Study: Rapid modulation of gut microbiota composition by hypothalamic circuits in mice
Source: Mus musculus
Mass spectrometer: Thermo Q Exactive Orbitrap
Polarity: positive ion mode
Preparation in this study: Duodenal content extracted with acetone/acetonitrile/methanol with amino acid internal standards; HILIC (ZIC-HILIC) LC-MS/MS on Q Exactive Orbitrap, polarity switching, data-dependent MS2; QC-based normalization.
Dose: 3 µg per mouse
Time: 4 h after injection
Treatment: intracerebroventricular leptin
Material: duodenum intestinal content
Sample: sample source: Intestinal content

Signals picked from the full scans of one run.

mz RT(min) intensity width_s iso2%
113.071 2.13 2.3e5 13 -
818.670 2.13 1.9e5 16 -
596.342 2.13 1.8e5 10 -
431.249 2.13 1.6e5 30 -
344.181 2.13 1.5e5 20 -
832.686 2.13 8.0e4 16 -
130.109 2.13 5.2e4 75 -
357.355 2.13 4.4e4 85 -
291.100 2.19 9.2e5 13 -
884.543 2.19 5.4e5 13 22
278.211 2.19 5.3e5 13 -
402.169 2.19 1.8e5 13 -
447.260 2.19 1.8e5 13 -
169.097 2.19 1.6e5 20 -
762.608 2.19 1.6e5 13 -
429.234 2.19 1.3e5 33 -
229.154 2.19 1.2e5 13 -
139.112 2.19 1.2e5 16 -
520.333 2.19 1.2e5 16 -
478.263 2.19 6.6e4 20 -
474.238 2.24 7.0e5 13 -
597.306 2.24 4.5e5 20 -
332.163 2.24 2.6e5 20 -
389.185 2.24 2.4e5 13 -
526.323 2.24 2.2e5 13 -
288.144 2.24 1.2e5 17 -
288.155 2.24 7.2e4 23 -
534.346 2.24 4.1e4 17 -
209.092 2.24 3.8e4 26 -
324.289 2.24 3.6e4 46 -
74.096 2.30 8.8e5 108 -
141.102 2.30 6.7e5 13 -
329.152 2.30 4.9e5 13 -
320.127 2.30 4.8e5 10 -
98.060 2.30 3.4e5 280 -
332.181 2.30 2.5e5 23 -
250.093 2.30 2.2e5 20 -
443.232 2.30 2.0e5 16 -
361.196 2.30 1.6e5 13 -
526.301 2.30 1.6e5 13 -
